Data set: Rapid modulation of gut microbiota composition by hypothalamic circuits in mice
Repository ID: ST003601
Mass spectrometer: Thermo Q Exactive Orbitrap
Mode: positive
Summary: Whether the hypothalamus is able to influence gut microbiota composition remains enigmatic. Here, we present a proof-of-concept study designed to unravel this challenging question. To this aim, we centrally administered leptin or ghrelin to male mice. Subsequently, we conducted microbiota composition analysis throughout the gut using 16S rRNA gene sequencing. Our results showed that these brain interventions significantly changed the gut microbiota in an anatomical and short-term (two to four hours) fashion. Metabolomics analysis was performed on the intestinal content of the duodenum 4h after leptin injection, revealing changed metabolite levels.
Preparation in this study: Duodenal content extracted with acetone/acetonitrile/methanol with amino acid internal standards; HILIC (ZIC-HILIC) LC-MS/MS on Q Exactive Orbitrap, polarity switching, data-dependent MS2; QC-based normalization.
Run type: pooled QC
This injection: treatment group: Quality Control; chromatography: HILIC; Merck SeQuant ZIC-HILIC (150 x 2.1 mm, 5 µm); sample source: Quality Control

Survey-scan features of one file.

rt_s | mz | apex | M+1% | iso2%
1586 | 83.0579 | 4.1e5 | - | -
1589 | 84.0808 | 5.5e5 | - | -
1589 | 90.0885 | 4.4e4 | - | -
1592 | 79.0292 | 5.6e5 | - | -
1592 | 66.0340 | 2.3e5 | - | -
1592 | 180.9898 | 8.2e4 | - | -
1592 | 250.9029 | 7.2e4 | - | -
1592 | 202.1550 | 2.9e4 | - | -
1592 | 226.1016 | 2.2e4 | - | -
1596 | 192.9445 | 4.2e5 | - | -
1596 | 172.9563 | 1.9e5 | - | -
1596 | 83.0804 | 1.7e5 | - | -
1596 | 441.3399 | 3.1e4 | - | -
1596 | 134.9665 | 3.1e4 | - | -
1596 | 280.2633 | 2.7e4 | - | -
1596 | 91.0884 | 2.7e4 | - | -
1596 | 183.9652 | 2.6e4 | - | -
1596 | 362.8994 | 2.6e4 | - | -
1596 | 186.1238 | 2.5e4 | - | -
1596 | 244.9977 | 2.4e4 | - | -
1596 | 95.0851 | 2.3e4 | - | -
1599 | 73.0842 | 2.8e4 | - | -
1599 | 115.1230 | 2.4e4 | - | -
1602 | 66.0340 | 2.1e5 | - | -
1602 | 149.0744 | 2.8e4 | - | -
1605 | 82.0527 | 6.5e4 | - | -
1608 | 104.0706 | 7.7e5 | - | -
1608 | 115.0696 | 6.2e5 | - | -
1608 | 72.0809 | 4.0e5 | - | -
1608 | 199.9753 | 2.7e5 | - | -
1608 | 208.9184 | 1.7e5 | - | -
1608 | 83.0812 | 1.5e5 | - | -
1608 | 223.9883 | 1.2e5 | - | -
1608 | 114.0625 | 9.3e4 | - | -
1608 | 141.9582 | 7.7e4 | - | -
1608 | 114.0989 | 3.0e4 | - | -
1608 | 170.1176 | 2.7e4 | - | -
1608 | 232.9886 | 2.6e4 | - | -
1608 | 169.1335 | 2.6e4 | - | -
1608 | 112.0393 | 2.6e4 | - | -
1608 | 171.9930 | 2.4e4 | - | -
1608 | 112.0758 | 2.4e4 | - | -
1608 | 164.0919 | 2.2e4 | - | -
1612 | 123.0553 | 6.8e5 | - | -
1612 | 165.9255 | 1.7e5 | - | -
1612 | 203.9712 | 3.2e4 | - | -
1612 | 251.1852 | 2.3e4 | - | -
1612 | 174.1239 | 2.3e4 | - | -
1618 | 137.0459 | 1.3e6 | - | -
1618 | 83.0685 | 4.6e4 | - | -
1618 | 79.0430 | 3.0e4 | - | -
1624 | 84.0808 | 7.7e5 | - | -
1624 | 60.0447 | 3.0e5 | - | -
1631 | 76.0394 | 5.1e5 | - | -
1634 | 115.0696 | 5.7e5 | - | -
1634 | 72.0809 | 3.9e5 | - | -
1634 | 83.0403 | 1.8e5 | - | -
1634 | 480.3675 | 2.6e4 | - | -
1634 | 230.1862 | 2.4e4 | - | -
1641 | 61.0399 | 2.6e5 | - | -
1641 | 95.0643 | 3.9e4 | - | -
1644 | 74.0965 | 9.1e5 | - | -
1644 | 148.9934 | 7.5e5 | - | -
1644 | 136.0618 | 7.0e5 | - | -
1644 | 123.0553 | 6.6e5 | - | -
1644 | 114.0685 | 3.0e5 | - | -
1644 | 66.0340 | 2.4e5 | - | -
1644 | 232.9116 | 1.0e5 | - | -
1644 | 189.8883 | 4.3e4 | - | -
1644 | 105.1104 | 3.1e4 | - | -
1644 | 92.0592 | 2.5e4 | - | -
1644 | 106.0395 | 2.4e4 | - | -
1644 | 158.9220 | 2.3e4 | - | -
1644 | 424.3053 | 2.3e4 | - | -
1647 | 76.0394 | 7.0e5 | - | -
1647 | 62.0603 | 4.9e5 | - | -
1647 | 224.8922 | 3.7e4 | - | -
1647 | 138.0429 | 3.5e4 | - | -
1650 | 98.9188 | 2.3e4 | - | -
1653 | 174.9533 | 7.1e4 | - | -
1653 | 170.0811 | 2.6e4 | - | -
1657 | 67.0418 | 3.9e5 | - | -
1657 | 181.8993 | 6.4e4 | - | -
1657 | 81.0643 | 6.2e4 | - | -
1657 | 190.1073 | 3.0e4 | - | -
1657 | 205.8625 | 2.4e4 | - | -
1660 | 82.0527 | 7.1e4 | - | -
1660 | 249.8439 | 4.9e4 | - | -
1660 | 211.9519 | 4.2e4 | - | -
1660 | 224.1392 | 2.9e4 | - | -
1660 | 150.0913 | 2.9e4 | - | -
1663 | 123.0553 | 6.9e5 | - | -
1663 | 83.0809 | 2.8e5 | - | -
1663 | 230.9149 | 1.5e5 | - | -
1663 | 247.8469 | 4.7e4 | - | -
1663 | 223.8840 | 3.4e4 | - | -
1666 | 61.0399 | 3.4e5 | - | -
1666 | 191.8854 | 3.2e4 | - | -
1666 | 123.0916 | 2.5e4 | - | -
1666 | 538.5189 | 2.4e4 | - | -
1669 | 60.0811 | 3.3e5 | - | -
1673 | 82.0482 | 8.9e5 | - | -
1673 | 115.0695 | 5.9e5 | - | -
1673 | 72.0809 | 4.7e5 | - | -
1673 | 125.9388 | 4.6e4 | - | -
1673 | 135.0916 | 3.1e4 | - | -
1673 | 331.2831 | 2.9e4 | - | -
1673 | 112.0758 | 2.7e4 | - | -
1673 | 352.2963 | 2.7e4 | - | -
1673 | 134.1176 | 2.5e4 | - | -
1673 | 89.0427 | 2.4e4 | - | -
1673 | 68.0452 | 2.3e4 | - | -
1673 | 64.0180 | 2.3e4 | - | -
1676 | 81.0252 | 6.1e4 | - | -
1676 | 95.0635 | 5.5e4 | - | -
1676 | 307.8026 | 3.9e4 | - | -
1676 | 214.1548 | 2.3e4 | - | -
1676 | 186.1236 | 2.3e4 | - | -
1679 | 169.1335 | 2.9e4 | - | -
1682 | 83.0581 | 7.2e5 | - | -
1682 | 96.0637 | 5.2e5 | - | -
1682 | 213.9828 | 2.2e5 | - | -
1682 | 159.0277 | 3.8e4 | - | -
1682 | 170.1175 | 2.7e4 | - | -
1682 | 174.1238 | 2.6e4 | - | -
1682 | 121.0841 | 2.5e4 | - | -
1685 | 220.9774 | 5.2e4 | - | -
1685 | 121.0688 | 2.2e4 | - | -
1689 | 83.0576 | 6.2e5 | - | -
1689 | 61.0399 | 3.7e5 | - | -
1689 | 84.0443 | 1.0e5 | - | -
1689 | 82.0527 | 8.3e4 | - | -
1689 | 90.0885 | 3.8e4 | - | -
1689 | 114.0993 | 3.8e4 | - | -
1689 | 179.1178 | 3.2e4 | - | -
1689 | 73.0285 | 2.7e4 | - | -
1689 | 263.0243 | 2.3e4 | - | -
1689 | 183.1127 | 2.3e4 | - | -
1695 | 104.0706 | 7.9e5 | - | -
1695 | 83.0393 | 1.7e5 | - | -
1695 | 480.3679 | 3.1e4 | - | -
1695 | 115.1229 | 2.6e4 | - | -
1698 | 60.0810 | 3.7e5 | 8 | -
1698 | 96.0574 | 7.3e4 | - | -
1698 | 83.0720 | 6.1e4 | - | -
1698 | 81.0648 | 5.0e4 | - | -
1698 | 85.0765 | 3.0e4 | - | -
1698 | 95.0852 | 2.9e4 | - | -
1698 | 104.0369 | 2.4e4 | - | -
1698 | 168.0655 | 2.3e4 | - | -
1701 | 83.0663 | 9.1e4 | - | -
1701 | 204.0866 | 3.4e4 | - | -
1701 | 196.1081 | 2.8e4 | - | -
1701 | 172.0967 | 2.6e4 | - | -
1705 | 82.0481 | 8.7e5 | - | -
1705 | 123.0552 | 7.2e5 | - | -
1705 | 72.0808 | 5.4e5 | - | -
1705 | 102.0549 | 2.1e5 | - | -
1705 | 110.0201 | 2.0e5 | - | -
1705 | 184.9330 | 1.5e5 | - | -
1705 | 186.9299 | 9.1e4 | - | -
1705 | 269.1071 | 7.8e4 | - | -
1705 | 140.0705 | 5.1e4 | - | -
1705 | 164.9673 | 4.1e4 | - | -
1705 | 172.1080 | 3.5e4 | - | -
1705 | 114.0343 | 3.4e4 | - | -
1705 | 388.3050 | 3.3e4 | - | -
1705 | 212.1391 | 3.2e4 | - | -
1705 | 284.2944 | 2.9e4 | - | -
1705 | 91.0883 | 2.7e4 | - | -
1708 | 82.0481 | 8.5e5 | - | -
1708 | 74.0965 | 8.4e5 | - | -
1708 | 225.9594 | 9.9e4 | - | -
1708 | 227.9563 | 6.0e4 | - | -
1708 | 154.0611 | 4.0e4 | - | -
1708 | 214.1185 | 3.7e4 | - | -
1708 | 195.1128 | 3.2e4 | - | -
1708 | 159.1240 | 2.8e4 | - | -
1708 | 156.1019 | 2.6e4 | - | -
1708 | 134.1175 | 2.3e4 | - | -
1711 | 84.0615 | 4.1e4 | - | -
1711 | 758.5674 | 3.9e4 | - | -
1711 | 216.1957 | 3.0e4 | - | -
1711 | 172.1331 | 2.8e4 | - | -
1711 | 238.0989 | 2.5e4 | - | -
1711 | 226.1015 | 2.4e4 | - | -
1711 | 205.8623 | 2.4e4 | - | -
1714 | 104.0705 | 8.3e5 | - | -
1714 | 115.0695 | 5.8e5 | - | -
1714 | 110.0600 | 7.2e4 | - | -
1714 | 196.9097 | 5.9e4 | - | -
1714 | 211.1076 | 3.7e4 | - | -
1714 | 283.1035 | 3.4e4 | - | -
1714 | 134.0448 | 3.3e4 | - | -
1714 | 192.0766 | 3.2e4 | - | -
1714 | 139.0948 | 3.0e4 | - | -
1714 | 639.5736 | 2.9e4 | - | -
1714 | 376.3410 | 2.5e4 | - | -
1714 | 149.0742 | 2.4e4 | - | -
1714 | 183.0915 | 2.3e4 | - | -
1717 | 108.0682 | 6.2e5 | - | -
1717 | 94.0525 | 5.8e5 | - | -
1717 | 66.0340 | 2.3e5 | - | -
1717 | 101.0791 | 1.7e5 | - | -
1717 | 151.0587 | 4.6e4 | - | -
1717 | 230.2113 | 4.1e4 | - | -
1717 | 158.1539 | 4.1e4 | - | -
1717 | 158.0811 | 3.4e4 | - | -
1717 | 231.1701 | 3.1e4 | - | -
1717 | 225.1232 | 2.9e4 | - | -
1717 | 187.0866 | 2.9e4 | - | -
1717 | 105.1103 | 2.7e4 | - | -
1717 | 73.0284 | 2.6e4 | - | -
1717 | 782.5669 | 2.3e4 | - | -
1721 | 83.0394 | 2.0e5 | - | -
1721 | 114.0617 | 8.1e4 | - | -
1721 | 221.0256 | 3.0e4 | - | -
1721 | 147.1127 | 2.4e4 | - | -
1721 | 68.0451 | 2.3e4 | - | -
1724 | 83.0576 | 7.8e5 | 11 | 14
1724 | 538.5184 | 2.6e4 | - | -
1724 | 186.1237 | 2.6e4 | - | -
1727 | 104.0705 | 7.6e5 | - | -
1727 | 256.2632 | 5.6e4 | - | -
1727 | 376.2953 | 3.2e4 | - | -
1727 | 353.2680 | 2.8e4 | - | -
1730 | 72.0808 | 5.7e5 | - | -
1730 | 83.0408 | 1.8e5 | - | -
1730 | 135.0791 | 3.0e4 | - | -
1730 | 636.5539 | 2.9e4 | - | -
1730 | 158.0925 | 2.7e4 | - | -
1730 | 611.5427 | 2.5e4 | - | -
1734 | 137.0458 | 1.3e6 | - | -
1734 | 83.0580 | 9.3e5 | - | -
1734 | 60.0447 | 7.8e5 | - | -
1734 | 83.0805 | 3.6e5 | - | -
1734 | 502.4981 | 1.2e5 | 47 | -
1734 | 114.0988 | 4.1e4 | - | -
1734 | 308.2943 | 2.8e4 | - | -
1734 | 230.1860 | 2.7e4 | - | -
1734 | 194.0924 | 2.6e4 | - | -
1737 | 369.3511 | 8.6e4 | - | -
1737 | 198.9067 | 5.0e4 | - | -
1737 | 156.0654 | 3.7e4 | - | -
1737 | 83.0454 | 3.5e4 | - | -
1737 | 331.2833 | 3.2e4 | - | -
1737 | 263.2367 | 2.7e4 | - | -
1737 | 354.2788 | 2.7e4 | - | -
1737 | 177.0771 | 2.6e4 | - | -
1737 | 174.1239 | 2.3e4 | - | -
1740 | 102.0913 | 1.1e6 | 7 | -
1740 | 101.0709 | 9.3e4 | - | -
1743 | 84.0574 | 1.1e6 | - | -
1743 | 107.9667 | 9.0e5 | - | -
1743 | 104.0705 | 7.2e5 | - | -
1743 | 83.0404 | 4.0e5 | - | -
1743 | 60.0810 | 3.6e5 | - | -
1743 | 370.3546 | 3.9e4 | - | -
1743 | 61.0480 | 3.1e4 | - | -
1743 | 135.0916 | 2.4e4 | - | -
1749 | 83.0802 | 2.8e5 | - | -
1749 | 165.1121 | 2.5e4 | - | -
1753 | 82.0653 | 2.6e4 | - | -
1756 | 61.0399 | 5.0e5 | - | -
1756 | 130.0499 | 4.1e5 | - | -
1756 | 113.0345 | 7.1e4 | - | -
1756 | 167.0563 | 5.1e4 | - | -
1756 | 83.0446 | 3.5e4 | - | -
1756 | 186.0872 | 3.4e4 | - | -
1756 | 172.0968 | 3.1e4 | - | -
1756 | 111.0441 | 2.9e4 | - | -
1756 | 150.1124 | 2.5e4 | - | -
1756 | 169.1334 | 2.4e4 | - | -
1756 | 211.1440 | 2.4e4 | - | -
1759 | 105.0424 | 1.3e6 | - | -
1759 | 83.0581 | 8.7e5 | - | -
1759 | 81.0423 | 1.3e5 | - | -
1759 | 114.0620 | 9.5e4 | - | -
1759 | 152.0705 | 8.3e4 | - | -
1759 | 171.0763 | 6.3e4 | - | -
1759 | 280.2632 | 6.1e4 | - | -
1759 | 786.5994 | 4.4e4 | - | -
1759 | 142.0611 | 3.8e4 | - | -
1759 | 112.0757 | 3.4e4 | - | -
1759 | 175.1311 | 3.0e4 | - | -
1759 | 250.1775 | 2.7e4 | - | -
1759 | 156.1019 | 2.3e4 | - | -
1759 | 263.2367 | 2.3e4 | - | -
1762 | 102.0913 | 1.0e6 | - | -
1762 | 83.0399 | 3.7e5 | - | -
1762 | 85.0774 | 2.7e4 | - | -
1762 | 368.3150 | 2.3e4 | - | -
1765 | 84.0578 | 8.4e5 | - | -
1765 | 83.0630 | 7.7e5 | - | -
1765 | 81.0252 | 6.0e4 | - | -
1765 | 109.0760 | 2.8e4 | - | -
1765 | 134.1062 | 2.6e4 | - | -
1765 | 202.1801 | 2.5e4 | - | -
1765 | 82.0654 | 2.4e4 | - | -
1765 | 224.8921 | 2.3e4 | - | -
1769 | 82.0481 | 7.7e5 | - | -
1769 | 114.0704 | 7.9e4 | - | -
1769 | 355.2834 | 4.7e4 | - | -
1769 | 214.1547 | 4.0e4 | - | -
1769 | 83.0764 | 3.7e4 | - | -
1769 | 137.0512 | 3.5e4 | - | -
1769 | 313.2733 | 2.9e4 | - | -
1769 | 396.3101 | 2.7e4 | - | -
1769 | 129.1044 | 2.4e4 | - | -
1772 | 82.0527 | 7.7e4 | - | -
1772 | 164.0918 | 3.0e4 | - | -
1772 | 105.0450 | 2.5e4 | - | -
1775 | 92.0592 | 2.7e4 | - | -
1775 | 121.0839 | 2.3e4 | - | -
1778 | 130.1590 | 6.7e5 | - | -
1778 | 108.0682 | 6.0e5 | - | -
1778 | 76.0394 | 5.2e5 | - | -
1778 | 83.0807 | 2.6e5 | - | -
1778 | 114.0622 | 8.3e4 | - | -
1778 | 95.0852 | 2.8e4 | - | -
1778 | 154.0610 | 2.4e4 | - | -
1781 | 102.0913 | 7.2e5 | - | -
1781 | 162.0760 | 3.4e4 | - | -
1781 | 138.0428 | 2.4e4 | - | -
1781 | 87.0635 | 2.3e4 | - | -
1785 | 83.0630 | 4.9e5 | - | -
1785 | 146.0964 | 2.5e4 | - | -
1788 | 60.0811 | 3.9e5 | - | -
1788 | 61.0399 | 2.5e5 | - | -
1791 | 186.0873 | 2.4e4 | - | -
1794 | 79.9898 | 4.8e5 | - | -
1801 | 61.0399 | 2.7e5 | - | -
1801 | 90.0885 | 3.0e4 | - | -
1804 | 83.0807 | 1.9e5 | - | -
1804 | 82.0527 | 8.0e4 | - | -
1804 | 336.3103 | 2.3e4 | - | -
1807 | 83.0630 | 4.4e5 | - | -
1807 | 95.0644 | 5.1e4 | - | -
1807 | 90.0943 | 3.6e4 | - | -
1807 | 137.0510 | 2.3e4 | - | -
1810 | 82.0481 | 7.7e5 | - | -
1810 | 130.1590 | 7.7e5 | - | -
1810 | 680.4791 | 2.4e4 | - | -
1814 | 83.0406 | 1.6e5 | - | -
1823 | 135.0790 | 2.9e4 | - | -
1823 | 194.0482 | 2.5e4 | - | -
1827 | 130.1590 | 7.9e5 | - | -
1827 | 72.0808 | 5.9e5 | - | -
1827 | 94.0525 | 4.8e5 | - | -
1827 | 96.0637 | 4.5e5 | - | -
1827 | 79.9898 | 4.1e5 | - | -
1827 | 60.0810 | 3.7e5 | - | -
1827 | 137.0511 | 2.6e4 | - | -
1827 | 221.0255 | 2.3e4 | - | -
1830 | 74.0965 | 7.8e5 | - | -
1830 | 84.0574 | 5.0e5 | - | -
1830 | 66.0340 | 1.7e5 | - | -
1830 | 154.0608 | 2.7e4 | - | -
1830 | 109.0761 | 2.7e4 | - | -
1830 | 104.0369 | 2.5e4 | - | -
1833 | 214.1184 | 2.5e4 | - | -
1840 | 192.0767 | 2.5e4 | - | -
1849 | 277.2006 | 2.3e4 | - | -
1853 | 123.0552 | 4.6e5 | - | -
1856 | 130.1590 | 9.5e5 | - | -
1856 | 79.9898 | 4.2e5 | - | -
1856 | 82.0527 | 6.5e4 | - | -
1856 | 81.0643 | 5.5e4 | - | -
1856 | 388.3051 | 3.0e4 | - | -
1856 | 137.0511 | 2.8e4 | - | -
1856 | 139.0946 | 2.4e4 | - | -
1859 | 88.0757 | 6.9e5 | - | -
1859 | 118.0818 | 2.5e4 | - | -
1862 | 90.0942 | 2.9e4 | - | -
1865 | 96.0574 | 6.0e4 | - | -
1865 | 261.1307 | 3.0e4 | - | -
1865 | 170.1175 | 2.9e4 | - | -
1865 | 292.2268 | 2.4e4 | - | -
1865 | 121.0760 | 2.2e4 | - | -
1865 | 138.0428 | 2.2e4 | - | -
1869 | 137.0458 | 1.1e6 | - | -
1869 | 104.0706 | 7.6e5 | - | -
1869 | 72.0809 | 7.0e5 | - | -
1869 | 108.0682 | 6.2e5 | - | -
1869 | 76.0394 | 5.5e5 | - | -
1869 | 123.0552 | 5.2e5 | - | -
1869 | 115.0695 | 4.8e5 | - | -
1869 | 96.0637 | 4.4e5 | - | -
1869 | 60.0811 | 4.0e5 | - | -
1872 | 132.1070 | 3.3e4 | - | -
1872 | 146.0600 | 2.4e4 | - | -
1872 | 680.4789 | 2.4e4 | - | -
1875 | 130.1590 | 9.7e5 | - | -
1875 | 74.0965 | 8.7e5 | - | -
1875 | 79.9898 | 3.9e5 | - | -
1875 | 83.0399 | 1.8e5 | - | -
1875 | 122.0712 | 2.3e4 | - | -
1878 | 81.0252 | 5.7e4 | - | -
1878 | 212.1029 | 2.3e4 | - | -
1891 | 102.0913 | 5.3e5 | - | -
